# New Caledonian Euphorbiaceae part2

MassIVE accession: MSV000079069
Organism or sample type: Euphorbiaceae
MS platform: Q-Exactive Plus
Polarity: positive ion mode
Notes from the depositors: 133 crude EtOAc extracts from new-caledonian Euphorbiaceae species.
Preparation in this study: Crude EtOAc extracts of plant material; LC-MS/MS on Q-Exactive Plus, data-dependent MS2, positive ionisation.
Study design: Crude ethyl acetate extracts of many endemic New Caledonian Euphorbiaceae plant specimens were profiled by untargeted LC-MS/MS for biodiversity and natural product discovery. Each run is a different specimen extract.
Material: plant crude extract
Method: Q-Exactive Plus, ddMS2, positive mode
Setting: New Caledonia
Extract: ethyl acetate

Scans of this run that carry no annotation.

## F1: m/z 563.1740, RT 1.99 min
big peaks [above 30% of base peak]: 220.0706,221.0780
mid-size peaks [5-30%]: 63.9363,189.0524,205.0470,220.0350,221.0418,365.0829,563.1739
small peaks [below 5%]: 63.9400

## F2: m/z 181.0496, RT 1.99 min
big peaks [above 30% of base peak]: 181.0497
mid-size peaks [5-30%]: 65.0392,85.0289,93.0339,97.0652,110.0365,125.0599,137.0597,148.0519,153.0546,171.0652
small peaks [below 5%]: 64.0289,67.0548,79.0548,82.0419,95.0496,108.0209,111.0444,123.0445,138.0313,138.0678,142.0262

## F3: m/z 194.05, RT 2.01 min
big peaks [above 30% of base peak]: 133.0284,178.0259,194.0528
mid-size peaks [5-30%]: 134.0316,137.0596,145.0283,149.0596,165.0546,177.0546,179.0294

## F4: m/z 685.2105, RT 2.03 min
big peaks [above 30% of base peak]: 63.8924,175.0366,685.2111
mid-size peaks [5-30%]: 114.0916,181.0499,220.0339,365.0850,489.1336

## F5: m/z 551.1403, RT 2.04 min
big peaks [above 30% of base peak]: 181.0494
mid-size peaks [5-30%]: 155.0708,209.0445
small peaks [below 5%]: 140.0469,182.0526

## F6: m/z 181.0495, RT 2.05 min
big peaks [above 30% of base peak]: 181.0493
mid-size peaks [5-30%]: 65.0392,67.0548,85.0289,93.0339,97.0651,110.0364,125.0598,153.0546,171.0651
small peaks [below 5%]: 61.0112,69.0340,82.0417,84.9601,95.0496,111.0444,138.0311,142.0263,148.0520,152.9513,157.0109,174.9848

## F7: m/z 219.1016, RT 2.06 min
big peaks [above 30% of base peak]: 219.1013
mid-size peaks [5-30%]: 175.0752
small peaks [below 5%]: 91.0546,115.0542,117.0701,131.0856,134.9560,145.0647,147.0803,150.9511,157.0108,159.0066,159.0804,160.0515,174.0674,176.0792,189.0908,192.9614,201.0909

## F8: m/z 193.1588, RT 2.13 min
big peaks [above 30% of base peak]: 95.0859,109.1014,135.1169,137.0961,175.1481,193.1587
mid-size peaks [5-30%]: 55.0549,67.0548,69.0705,81.0705,83.0861,85.0654,93.0703,105.0701,107.0859,119.0857,121.1014,123.0808,123.1171,133.0286,133.1012,147.1167

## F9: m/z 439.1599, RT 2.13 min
big peaks [above 30% of base peak]: 85.0289,97.0289,107.0855,111.0445,119.0857,125.0236,127.0392,145.1012,157.1013,159.1166,161.0964,169.1014,171.0807,173.0964,185.0961,199.1120,215.1068,263.0910,315.1223,319.1172,343.1172,361.1277

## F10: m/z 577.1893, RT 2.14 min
big peaks [above 30% of base peak]: 234.0859
mid-size peaks [5-30%]: 219.0629,235.0934,365.0855,577.1891

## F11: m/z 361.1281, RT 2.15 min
big peaks [above 30% of base peak]: 361.1277
mid-size peaks [5-30%]: 97.0286,107.0858,125.0235,129.0184,145.1013,157.1011,185.0961
small peaks [below 5%]: 69.0339,119.0858,143.0337,143.0855,161.0961,173.0966,187.1114,189.0913,197.0957,223.1116,241.1217,251.1053,315.1223,333.1329

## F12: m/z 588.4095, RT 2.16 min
big peaks [above 30% of base peak]: 588.4095
mid-size peaks [5-30%]: 63.9006,63.9043
small peaks [below 5%]: 151.0389,181.0489,460.1520
